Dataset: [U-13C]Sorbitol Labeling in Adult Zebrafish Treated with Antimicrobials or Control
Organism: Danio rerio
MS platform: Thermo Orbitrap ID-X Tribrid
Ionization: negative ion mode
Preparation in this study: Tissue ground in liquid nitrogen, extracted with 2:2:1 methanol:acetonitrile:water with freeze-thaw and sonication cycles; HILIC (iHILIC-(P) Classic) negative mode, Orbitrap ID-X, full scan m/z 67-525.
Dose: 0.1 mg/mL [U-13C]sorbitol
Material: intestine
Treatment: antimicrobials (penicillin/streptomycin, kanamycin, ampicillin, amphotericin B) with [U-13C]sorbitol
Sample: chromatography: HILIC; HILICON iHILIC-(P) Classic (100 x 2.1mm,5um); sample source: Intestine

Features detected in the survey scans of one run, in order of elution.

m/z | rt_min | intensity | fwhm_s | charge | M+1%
95.951 | 1.51 | 5.9e4 | 2 | - | -
467.299 | 1.51 | 5.8e4 | 3 | - | -
220.065 | 1.51 | 5.8e4 | 4 | - | -
308.154 | 1.51 | 5.7e4 | 3 | - | -
524.277 | 1.51 | 5.6e4 | 4 | - | -
438.196 | 1.51 | 5.5e4 | 4 | - | -
334.133 | 1.51 | 5.3e4 | 4 | - | -
296.096 | 1.51 | 4.9e4 | 8 | - | -
350.164 | 1.51 | 4.7e4 | 5 | - | -
474.216 | 1.51 | 4.6e4 | 4 | - | -
330.138 | 1.51 | 4.5e4 | 4 | - | -
259.064 | 1.51 | 4.1e4 | 9 | - | -
201.149 | 1.51 | 3.6e4 | 4 | - | -
202.079 | 1.51 | 1.9e4 | 24 | - | -
464.315 | 1.52 | 1.7e5 | 3 | - | -
506.325 | 1.52 | 1.5e5 | 3 | - | -
397.186 | 1.52 | 1.3e5 | 4 | - | -
133.076 | 1.52 | 1.2e5 | 4 | - | -
133.077 | 1.52 | 1.2e5 | 3 | - | -
496.268 | 1.52 | 1.1e5 | 3 | - | -
264.091 | 1.52 | 8.9e4 | 3 | - | -
412.180 | 1.52 | 7.9e4 | 4 | - | -
409.236 | 1.52 | 6.9e4 | 4 | - | -
531.686 | 1.52 | 5.4e4 | 3 | - | -
132.951 | 1.52 | 1.3e5 | 3 | - | -
462.299 | 1.52 | 1.1e5 | 4 | - | -
530.911 | 1.52 | 8.1e4 | 3 | - | -
350.175 | 1.52 | 7.7e4 | 2 | - | -
259.580 | 1.52 | 7.5e4 | 1 | - | -
578.347 | 1.52 | 6.7e4 | 4 | - | -
494.325 | 1.52 | 6.7e4 | 4 | - | -
476.233 | 1.52 | 6.2e4 | 3 | - | -
530.781 | 1.52 | 5.4e4 | 2 | - | -
380.175 | 1.52 | 4.6e4 | 2 | - | -
79.956 | 1.52 | 4.1e4 | 2 | - | -
408.206 | 1.53 | 7.2e4 | 4 | - | -
228.033 | 1.53 | 4.7e4 | 5 | - | -
406.190 | 1.53 | 4.1e4 | 2 | - | -
145.087 | 1.53 | 1.7e4 | 2 | - | -
399.148 | 1.54 | 6.9e4 | 2 | - | -
546.319 | 1.54 | 5.8e4 | 2 | - | -
465.320 | 1.54 | 4.2e4 | 2 | - | -
450.298 | 1.54 | 3.7e4 | 2 | - | -
173.082 | 1.55 | 1.8e4 | 5 | - | -
180.033 | 1.55 | 1.2e4 | 3 | - | -
396.087 | 1.56 | 4.0e4 | 7 | - | -
531.249 | 1.56 | 2.9e4 | 2 | - | -
459.225 | 1.56 | 1.8e4 | 2 | - | -
556.351 | 1.56 | 1.8e4 | 3 | - | -
217.003 | 1.57 | 7.3e4 | 11 | - | -
358.133 | 1.57 | 8.1e3 | 3 | - | -
369.068 | 1.58 | 1.1e4 | 2 | - | -
415.179 | 1.58 | 7.4e3 | 2 | - | -
234.080 | 1.59 | 1.1e5 | 8 | 1 | 11
174.956 | 1.59 | 2.4e4 | 7 | - | -
180.030 | 1.59 | 1.4e4 | 16 | - | -
112.999 | 1.59 | 1.1e4 | 14 | - | -
185.118 | 1.59 | 1.1e4 | 4 | - | -
253.217 | 1.59 | 8.0e3 | 3 | - | -
202.079 | 1.59 | 1.7e4 | 21 | - | -
201.025 | 1.59 | 1.7e4 | 9 | - | -
482.317 | 1.59 | 1.4e4 | 3 | - | -
614.305 | 1.59 | 7.1e3 | 3 | - | -
233.154 | 1.59 | 7.1e3 | 8 | - | -
74.007 | 1.59 | 5.0e3 | 4 | - | -
102.056 | 1.59 | 4.4e3 | 17 | - | -
142.020 | 1.60 | 1.6e4 | 18 | - | -
179.054 | 1.60 | 1.3e4 | 6 | - | -
96.969 | 1.60 | 1.1e4 | 6 | - | -
185.154 | 1.60 | 4.1e3 | 11 | - | -
175.097 | 1.61 | 7.3e3 | 5 | - | -
145.050 | 1.61 | 5.7e3 | 9 | - | -
125.024 | 1.61 | 5.3e3 | 6 | - | -
397.091 | 1.61 | 4.5e3 | 3 | - | -
224.002 | 1.61 | 3.1e4 | 12 | - | -
155.071 | 1.61 | 1.0e4 | 10 | - | -
180.033 | 1.61 | 8.0e3 | 5 | - | -
447.311 | 1.61 | 7.8e3 | 3 | - | -
273.170 | 1.61 | 7.4e3 | 2 | - | -
172.098 | 1.61 | 6.9e3 | 2 | - | -
192.066 | 1.61 | 6.2e3 | 7 | - | -
182.046 | 1.62 | 2.6e4 | 5 | - | -
367.212 | 1.62 | 4.7e3 | 2 | - | -
363.210 | 1.62 | 4.1e3 | 2 | - | -
141.019 | 1.63 | 1.3e4 | 5 | - | -
190.054 | 1.63 | 9.0e3 | 6 | - | -
127.015 | 1.63 | 8.5e3 | 15 | - | -
183.005 | 1.63 | 4.7e3 | 5 | - | -
255.123 | 1.63 | 4.7e3 | 15 | - | -
189.113 | 1.63 | 4.2e3 | 8 | - | -
153.056 | 1.64 | 2.4e4 | 10 | - | -
517.301 | 1.64 | 1.0e4 | 6 | - | -
199.061 | 1.64 | 6.3e3 | 12 | - | -
221.154 | 1.64 | 4.3e3 | 7 | - | -
227.129 | 1.65 | 7.8e4 | 20 | - | -
171.030 | 1.65 | 6.7e3 | 7 | - | -
351.218 | 1.65 | 6.3e3 | 3 | - | -
213.015 | 1.65 | 5.6e3 | 4 | - | -
394.227 | 1.65 | 4.6e3 | 4 | - | -
187.134 | 1.65 | 4.6e3 | 3 | - | -
121.031 | 1.65 | 4.6e3 | 14 | - | -
217.976 | 1.65 | 4.3e3 | 11 | - | -
450.232 | 1.65 | 4.1e3 | 5 | - | -
238.075 | 1.65 | 4.1e3 | 3 | - | -
504.311 | 1.66 | 6.3e3 | 3 | - | -
127.040 | 1.66 | 5.9e3 | 5 | - | -
213.113 | 1.66 | 5.3e3 | 3 | - | -
487.274 | 1.66 | 4.4e3 | 3 | - | -
272.096 | 1.66 | 5.7e3 | 4 | - | -
531.364 | 1.66 | 5.7e3 | 4 | - | -
468.243 | 1.66 | 5.0e3 | 5 | - | -
328.099 | 1.66 | 5.0e3 | 3 | - | -
194.046 | 1.67 | 6.4e3 | 4 | - | -
201.124 | 1.67 | 5.0e3 | 4 | - | -
579.349 | 1.67 | 4.9e3 | 2 | - | -
211.097 | 1.67 | 4.9e3 | 7 | - | -
553.282 | 1.68 | 4.4e3 | 6 | - | -
85.029 | 1.68 | 4.3e3 | 16 | - | -
144.045 | 1.69 | 1.1e4 | 11 | - | -
186.113 | 1.69 | 4.8e3 | 3 | - | -
95.025 | 1.69 | 4.7e3 | 8 | - | -
178.051 | 1.70 | 1.3e5 | 9 | - | -
208.064 | 1.70 | 7.3e3 | 9 | - | -
147.030 | 1.70 | 6.1e3 | 6 | - | -
180.034 | 1.70 | 6.0e3 | 5 | - | -
171.056 | 1.70 | 4.3e3 | 3 | - | -
112.986 | 1.71 | 1.3e5 | 9 | - | -
89.024 | 1.71 | 8.1e4 | 16 | - | -
187.097 | 1.72 | 7.1e4 | 15 | - | -
157.974 | 1.72 | 1.1e4 | 11 | - | -
185.009 | 1.72 | 9.4e3 | 11 | - | -
137.024 | 1.73 | 6.7e3 | 12 | - | -
94.981 | 1.73 | 6.2e3 | 4 | - | -
135.045 | 1.73 | 5.5e3 | 11 | - | -
305.248 | 1.73 | 4.0e3 | 8 | - | -
112.986 | 1.74 | 1.4e5 | 4 | - | -
227.092 | 1.74 | 1.2e4 | 14 | - | -
172.098 | 1.74 | 4.1e3 | 11 | - | -
182.046 | 1.75 | 2.9e4 | 9 | - | -
531.244 | 1.75 | 4.3e3 | 7 | - | -
87.009 | 1.75 | 4.5e3 | 5 | - | -
175.061 | 1.77 | 1.9e4 | 12 | - | -
101.025 | 1.77 | 8.3e3 | 5 | - | -
119.031 | 1.77 | 4.5e3 | 4 | - | -
141.020 | 1.78 | 9.4e3 | 9 | - | -
156.998 | 1.78 | 4.7e3 | 10 | - | -
116.072 | 1.79 | 1.3e4 | 21 | - | -
134.894 | 1.79 | 9.0e3 | 17 | - | -
156.991 | 1.80 | 2.0e4 | 17 | - | -
122.025 | 1.80 | 6.0e3 | 6 | - | -
113.000 | 1.80 | 4.5e3 | 4 | - | -
114.936 | 1.82 | 6.0e3 | 5 | - | -
158.082 | 1.82 | 4.1e3 | 16 | - | -
531.262 | 1.82 | 9.8e3 | 4 | - | -
147.030 | 1.83 | 5.3e3 | 6 | - | -
325.202 | 1.84 | 6.1e3 | 6 | - | -
125.900 | 1.84 | 5.0e3 | 13 | - | -
87.045 | 1.84 | 4.7e3 | 3 | - | -
109.041 | 1.85 | 4.4e3 | 5 | - | -
531.076 | 1.86 | 4.2e3 | 5 | - | -
816.576 | 1.87 | 1.1e4 | 13 | 1 | 51
864.576 | 1.88 | 1.9e4 | 6 | 1 | 54
307.264 | 1.88 | 8.0e3 | 3 | - | -
498.326 | 1.88 | 7.9e3 | 3 | - | -
447.311 | 1.88 | 5.6e3 | 3 | - | -
582.378 | 1.88 | 3.3e4 | 3 | 1 | 30
479.297 | 1.88 | 2.0e4 | 3 | - | -
578.348 | 1.88 | 1.8e4 | 5 | - | -
330.252 | 1.88 | 1.2e4 | 4 | - | -
302.220 | 1.88 | 1.0e4 | 8 | - | -
484.238 | 1.88 | 9.8e3 | 4 | - | -
274.112 | 1.88 | 8.7e3 | 2 | - | -
635.452 | 1.88 | 8.6e3 | 5 | - | -
507.328 | 1.88 | 8.1e3 | 5 | - | -
418.227 | 1.88 | 6.9e3 | 4 | - | -
599.320 | 1.88 | 6.6e3 | 3 | - | -
116.072 | 1.88 | 6.4e3 | 4 | - | -
382.195 | 1.88 | 6.3e3 | 4 | - | -
328.160 | 1.88 | 6.1e3 | 5 | - | -
291.109 | 1.88 | 6.1e3 | 3 | - | -
402.196 | 1.88 | 5.9e3 | 3 | - | -
456.206 | 1.88 | 5.7e3 | 5 | - | -
447.260 | 1.88 | 4.8e3 | 5 | - | -
445.368 | 1.88 | 4.4e3 | 5 | - | -
436.283 | 1.89 | 5.0e4 | 20 | 1 | 26
580.362 | 1.89 | 3.2e4 | 6 | 1 | 40
464.314 | 1.89 | 2.7e4 | 5 | 1 | 42
407.280 | 1.89 | 1.1e4 | 3 | - | -
290.143 | 1.89 | 1.0e4 | 4 | - | -
532.355 | 1.89 | 9.2e3 | 3 | - | -
301.202 | 1.89 | 8.9e3 | 8 | - | -
99.020 | 1.89 | 7.4e3 | 13 | - | -
369.068 | 1.89 | 7.4e3 | 5 | - | -
531.083 | 1.89 | 6.9e3 | 3 | - | -
283.108 | 1.89 | 6.7e3 | 6 | - | -
524.281 | 1.89 | 5.9e3 | 6 | - | -
546.285 | 1.89 | 5.8e3 | 3 | - | -
416.211 | 1.89 | 5.6e3 | 3 | - | -
396.087 | 1.90 | 7.8e4 | 7 | 1 | 20
356.171 | 1.90 | 3.4e4 | 9 | - | -
